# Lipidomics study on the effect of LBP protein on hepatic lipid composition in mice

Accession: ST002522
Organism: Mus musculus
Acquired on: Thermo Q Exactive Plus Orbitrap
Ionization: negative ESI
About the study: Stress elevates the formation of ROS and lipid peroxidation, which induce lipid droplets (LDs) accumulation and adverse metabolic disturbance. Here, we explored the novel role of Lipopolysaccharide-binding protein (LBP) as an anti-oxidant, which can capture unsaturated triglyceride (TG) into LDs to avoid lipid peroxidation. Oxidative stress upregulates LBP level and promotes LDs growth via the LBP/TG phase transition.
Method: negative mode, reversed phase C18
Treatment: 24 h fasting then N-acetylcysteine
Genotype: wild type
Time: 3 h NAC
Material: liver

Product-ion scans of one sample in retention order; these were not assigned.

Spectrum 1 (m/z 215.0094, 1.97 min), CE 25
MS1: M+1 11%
```
215.0093  10000
215.1278  105
214.9605  81
215.0586  67
214.9700  55
```

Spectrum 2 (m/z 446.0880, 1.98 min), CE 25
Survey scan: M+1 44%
```
401.0909  10000
446.0884  3525
357.1011  2598
373.0973  974
226.7379  873
301.2385  713
388.0840  670
301.2052  543
121.8936  528
402.0990  475
108.1016  447
307.0095  437
```

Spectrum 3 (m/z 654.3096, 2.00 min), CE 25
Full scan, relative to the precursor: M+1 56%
```
158.9750  10000
115.9198  9038
228.0465  1061
100.9327  889
301.2266  727
130.9829  578
357.3654  436
400.6582  383
79.9630  361
```

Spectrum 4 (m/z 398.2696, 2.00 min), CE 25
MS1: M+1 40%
```
88.0393  10000
398.2690  6606
301.2249  1030
115.9197  560
99.9243  176
152.0518  168
80.9970  162
185.1630  159
```

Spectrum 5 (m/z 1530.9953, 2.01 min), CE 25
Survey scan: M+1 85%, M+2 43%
```
480.3096  10000
255.2327  3167
540.3310  1205
224.0682  376
480.2278  219
1486.7109  150
397.4953  134
298.8536  132
1138.2225  131
1191.4762  128
508.3603  126
90.5494  122
110.7105  119
103.1650  119
```

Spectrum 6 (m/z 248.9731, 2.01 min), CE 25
```
248.9730  10000
249.1492  132
249.0349  127
249.1120  60
```

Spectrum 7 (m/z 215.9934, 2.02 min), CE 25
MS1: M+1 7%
```
215.9928  10000
144.0080  181
```

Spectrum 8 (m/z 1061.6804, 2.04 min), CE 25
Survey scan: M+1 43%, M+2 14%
```
506.3252  10000
480.3095  9985
281.2485  6050
255.2329  3782
566.3468  878
540.3293  656
224.0694  451
242.0801  240
301.2057  169
281.2121  159
301.2395  122
120.0840  107
120.0755  105
525.8692  101
```

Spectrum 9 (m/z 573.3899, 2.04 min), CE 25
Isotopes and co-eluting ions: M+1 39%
```
513.3690  10000
288.2925  9321
224.0680  847
229.2243  271
182.9909  216
301.2323  200
503.4934  187
76.0193  157
513.3006  122
```

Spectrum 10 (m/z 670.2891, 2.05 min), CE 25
```
174.9555  10000
146.9604  2224
110.9443  329
569.0524  265
189.0081  254
466.8556  242
277.8701  229
```

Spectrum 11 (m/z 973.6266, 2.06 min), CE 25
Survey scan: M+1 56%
```
452.2784  10000
255.2329  7358
281.2491  1218
478.2943  978
196.0377  644
214.0473  228
113.0672  113
```

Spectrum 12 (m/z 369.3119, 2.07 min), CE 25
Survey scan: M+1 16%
```
369.3147  10000
131.0818  4331
351.2654  1208
325.3255  509
254.2502  411
131.0455  375
301.2094  348
301.2408  300
229.2735  210
301.1191  210
249.8987  207
```

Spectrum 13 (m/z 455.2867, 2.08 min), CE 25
```
455.2860  10000
256.2363  9277
258.2420  6660
257.2392  5371
255.2329  3552
198.0418  1060
196.0369  928
301.2122  402
199.0455  360
165.0447  264
87.8990  246
```

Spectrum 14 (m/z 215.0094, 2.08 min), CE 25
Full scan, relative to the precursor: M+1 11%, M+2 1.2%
```
215.0093  10000
215.1281  111
215.0577  72
214.9601  66
215.0485  59
```

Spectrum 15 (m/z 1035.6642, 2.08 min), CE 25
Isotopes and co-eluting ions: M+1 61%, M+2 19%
```
480.3096  10000
255.2328  3467
540.3303  763
224.0696  324
```

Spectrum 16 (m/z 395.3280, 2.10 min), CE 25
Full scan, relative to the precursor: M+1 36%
```
395.3296  10000
131.0816  4065
116.9276  1267
377.2828  603
115.9196  521
351.3390  413
99.9248  356
377.1461  284
131.0459  219
355.3424  173
113.1180  158
```

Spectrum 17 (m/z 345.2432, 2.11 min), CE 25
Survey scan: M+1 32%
```
345.2434  10000
301.2180  1903
226.7618  1483
265.0937  740
90.1004  734
234.8121  675
197.2057  615
```

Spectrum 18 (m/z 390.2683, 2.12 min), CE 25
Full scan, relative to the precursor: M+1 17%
```
390.2684  10000
301.2285  82
110.9298  67
140.9706  53
```

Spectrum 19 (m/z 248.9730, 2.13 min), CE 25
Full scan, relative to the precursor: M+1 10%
```
248.9730  10000
151.0250  51
```

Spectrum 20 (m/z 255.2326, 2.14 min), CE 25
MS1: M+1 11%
```
255.2327  10000
228.0502  125
110.9319  68
```

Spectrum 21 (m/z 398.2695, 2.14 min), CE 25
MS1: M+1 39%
```
88.0393  10000
398.2694  8052
227.2224  696
301.2299  439
164.0702  389
99.9242  360
227.2006  342
```

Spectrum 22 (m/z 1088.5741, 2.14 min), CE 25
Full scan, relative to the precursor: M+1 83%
```
255.2331  10000
452.2782  9121
301.2242  2717
506.3251  2097
507.3293  1957
196.0379  1549
281.2491  1178
452.2128  1028
144.8958  851
318.0821  772
639.3180  663
167.9471  651
130.1069  632
```

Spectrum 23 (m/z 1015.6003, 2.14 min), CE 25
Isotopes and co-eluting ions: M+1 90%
```
452.2786  10000
255.2322  4207
520.2672  1842
196.0378  528
467.0492  468
432.2094  374
837.6025  366
957.9630  363
```

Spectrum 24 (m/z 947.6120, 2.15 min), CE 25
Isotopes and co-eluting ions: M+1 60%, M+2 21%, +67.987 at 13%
```
452.2783  10000
255.2328  7515
196.0373  628
214.0480  173
113.0670  111
226.9836  107
```

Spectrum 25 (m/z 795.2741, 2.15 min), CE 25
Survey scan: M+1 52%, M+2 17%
```
115.9197  10000
158.9746  6704
100.9323  581
452.2764  414
301.2142  367
255.2347  320
99.9251  316
344.0090  250
209.8394  214
340.3662  204
536.4869  200
557.5145  193
559.6695  188
147.8196  184
```

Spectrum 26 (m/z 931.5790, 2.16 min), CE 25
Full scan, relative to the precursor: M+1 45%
```
478.2936  10000
452.2787  8706
281.2485  8477
255.2330  7061
196.0374  1315
214.0474  496
229.8280  365
380.0204  261
273.9733  241
617.6685  239
390.7350  238
152.9940  230
79.0103  221
83.9581  211
```

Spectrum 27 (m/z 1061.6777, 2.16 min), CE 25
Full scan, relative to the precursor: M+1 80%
```
506.3258  10000
480.3091  8594
281.2483  4695
255.2325  3535
540.3288  1060
566.3408  781
301.2100  668
595.9660  540
95.8722  526
649.6458  477
224.0689  458
```

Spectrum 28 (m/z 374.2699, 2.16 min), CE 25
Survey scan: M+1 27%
```
374.2701  10000
88.0393  8315
203.7651  137
269.0426  119
```

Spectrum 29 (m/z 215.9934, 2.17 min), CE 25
```
215.9930  10000
144.0080  185
```

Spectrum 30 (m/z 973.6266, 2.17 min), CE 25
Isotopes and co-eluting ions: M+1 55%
```
478.2938  10000
452.2785  8955
281.2485  8037
255.2326  7080
196.0373  1166
214.0479  393
478.3738  315
452.2047  295
281.2123  250
478.2129  213
278.7165  181
903.4493  177
563.7580  150
314.7311  149
```

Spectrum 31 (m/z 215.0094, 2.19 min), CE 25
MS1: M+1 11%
```
215.0091  10000
215.1277  100
214.9597  88
215.0479  58
215.0573  56
```

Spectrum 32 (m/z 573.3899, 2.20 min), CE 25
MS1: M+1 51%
```
288.2924  10000
513.3680  9478
301.2090  1366
301.2427  790
311.2014  706
554.0295  676
```

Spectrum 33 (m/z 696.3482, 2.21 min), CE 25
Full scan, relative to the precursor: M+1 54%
```
452.2780  10000
255.2325  7729
174.9554  3062
228.2051  939
301.2289  720
146.9601  623
341.0902  524
```

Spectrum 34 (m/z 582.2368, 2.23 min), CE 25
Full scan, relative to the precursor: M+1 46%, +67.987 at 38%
```
536.2300  10000
298.0012  2476
301.2083  2161
196.0376  1227
490.2249  782
464.2495  697
442.0151  692
256.1533  651
168.0556  611
150.1027  590
```

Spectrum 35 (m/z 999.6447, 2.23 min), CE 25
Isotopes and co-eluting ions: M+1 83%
```
478.2922  10000
281.2478  7695
226.7577  2136
301.2165  1377
255.2334  1337
452.2787  1074
110.9389  759
196.0373  647
178.0946  565
128.1521  498
```

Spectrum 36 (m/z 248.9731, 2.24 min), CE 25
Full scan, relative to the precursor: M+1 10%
```
248.9730  10000
112.9845  98
151.0254  66
```

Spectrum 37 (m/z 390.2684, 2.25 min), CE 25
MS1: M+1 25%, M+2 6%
```
390.2684  10000
301.2303  97
312.7102  64
```

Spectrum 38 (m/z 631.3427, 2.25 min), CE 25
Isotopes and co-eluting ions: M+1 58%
```
277.1234  10000
301.2286  3081
314.0224  2644
563.2509  2461
423.7408  2366
479.2991  2339
298.1689  2281
215.1241  2186
211.0040  2126
111.9234  2094
610.6086  1930
```

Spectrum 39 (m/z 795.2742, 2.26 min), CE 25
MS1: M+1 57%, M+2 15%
```
115.9196  10000
158.9747  6079
100.9324  630
226.9787  591
301.2112  361
516.7365  238
168.0646  234
132.8960  232
276.7896  217
144.9033  213
```

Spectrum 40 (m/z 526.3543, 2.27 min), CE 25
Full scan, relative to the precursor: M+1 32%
```
466.3302  10000
329.2481  693
227.1194  339
301.2261  247
458.2737  233
377.2460  167
168.0433  164
466.2501  155
255.2320  130
384.4102  121
91.0598  102
184.1580  100
```

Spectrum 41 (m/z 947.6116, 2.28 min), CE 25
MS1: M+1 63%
```
452.2779  10000
255.2327  6694
301.2361  1075
168.0612  670
301.1989  602
261.9914  565
769.3345  500
261.3299  495
368.8358  468
391.9039  461
151.9172  414
```

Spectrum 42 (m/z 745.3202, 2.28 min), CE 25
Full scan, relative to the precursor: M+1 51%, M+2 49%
```
115.9196  10000
158.9745  9116
402.7080  1383
110.9462  1348
157.0162  1344
469.4637  1305
563.5264  1294
336.0966  1255
77.0993  1212
79.0101  1182
```

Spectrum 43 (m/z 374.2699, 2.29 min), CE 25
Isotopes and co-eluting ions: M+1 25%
```
374.2693  10000
88.0393  8140
99.9246  599
141.0471  513
```

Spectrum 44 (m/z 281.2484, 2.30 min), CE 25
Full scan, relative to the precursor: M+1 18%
```
281.2483  10000
281.2134  544
281.1762  401
281.1408  217
281.2845  189
```

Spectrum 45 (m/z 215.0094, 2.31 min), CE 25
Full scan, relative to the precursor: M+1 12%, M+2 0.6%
```
215.0093  10000
215.1277  106
215.0588  81
214.9610  61
214.9703  53
```

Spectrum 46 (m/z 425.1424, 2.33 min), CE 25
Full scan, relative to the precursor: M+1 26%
```
99.9246  10000
115.9196  9028
425.1425  5171
116.9274  3699
301.2219  1475
407.1340  883
357.2856  808
224.0572  807
421.1123  719
224.1489  634
121.0429  623
353.7224  584
```

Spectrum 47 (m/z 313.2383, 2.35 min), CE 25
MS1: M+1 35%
```
75.0076  10000
313.2350  8325
255.2328  2142
269.2127  1675
301.2244  1516
309.7933  658
187.9701  632
266.9161  612
```

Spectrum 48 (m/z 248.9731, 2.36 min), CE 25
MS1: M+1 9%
```
248.9728  10000
112.9847  183
151.0253  52
```

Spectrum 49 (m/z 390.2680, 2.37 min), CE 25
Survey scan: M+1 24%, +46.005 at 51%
```
390.2662  10000
130.0866  792
301.2313  761
261.9016  490
144.8948  422
264.1099  395
309.0503  381
```

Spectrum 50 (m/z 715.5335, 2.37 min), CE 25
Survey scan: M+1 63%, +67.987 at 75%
```
279.2328  10000
715.5284  582
301.2348  573
280.2370  417
644.4105  239
548.3018  228
110.9369  224
237.1393  197
168.0363  183
106.8784  173
```

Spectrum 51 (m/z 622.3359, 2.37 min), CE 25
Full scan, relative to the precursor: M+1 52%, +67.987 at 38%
```
112.9845  10000
371.1941  6924
239.4488  6470
214.5715  6382
234.2020  6289
```

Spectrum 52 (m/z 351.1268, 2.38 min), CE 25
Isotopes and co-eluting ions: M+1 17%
```
351.1267  10000
116.9275  3418
99.9247  2915
115.9195  1356
88.0393  868
347.0953  330
307.1351  261
100.9324  239
301.2293  223
339.1292  198
333.1168  175
294.0555  128
110.0060  99
96.9173  94
```

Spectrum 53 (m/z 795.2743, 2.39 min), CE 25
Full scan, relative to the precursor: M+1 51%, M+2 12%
```
115.9197  10000
158.9744  5640
227.1108  2047
301.2107  1062
100.9322  814
436.1394  725
581.5531  719
390.1956  674
```

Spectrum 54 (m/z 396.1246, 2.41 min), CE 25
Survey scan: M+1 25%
```
99.9249  10000
351.1263  9712
115.9199  8784
227.0125  5200
301.2190  3801
116.9279  2267
222.1201  1603
```

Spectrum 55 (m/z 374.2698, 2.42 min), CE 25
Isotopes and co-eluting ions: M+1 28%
```
374.2693  10000
88.0395  4067
164.0711  2148
144.9150  1337
162.0078  1328
86.0791  1155
314.9311  1077
```

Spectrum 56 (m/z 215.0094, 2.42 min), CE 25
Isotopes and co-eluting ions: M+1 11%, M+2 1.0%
```
215.0093  10000
215.1281  93
215.0578  76
215.0484  67
214.9597  64
```

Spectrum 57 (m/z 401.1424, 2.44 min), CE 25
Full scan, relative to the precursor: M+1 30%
```
99.9247  10000
401.1425  7515
115.9197  5864
116.9275  4912
397.1113  1180
253.0170  854
383.1315  794
100.9325  536
293.0485  458
266.0251  456
235.0049  383
292.0413  360
212.9857  359
306.0554  293
```

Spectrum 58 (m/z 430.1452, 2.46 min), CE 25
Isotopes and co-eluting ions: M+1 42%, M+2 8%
```
99.9249  10000
115.9197  5073
116.9274  4607
227.0746  4084
301.2168  2830
368.1434  1638
212.1673  1619
309.3294  1536
```

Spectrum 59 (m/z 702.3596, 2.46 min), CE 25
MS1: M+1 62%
```
401.1426  10000
99.9247  3462
115.9197  3333
116.9272  2134
415.1277  887
301.2231  765
290.0706  687
397.1096  684
```

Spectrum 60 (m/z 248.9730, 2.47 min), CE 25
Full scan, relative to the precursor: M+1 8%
```
248.9729  10000
112.9846  291
```
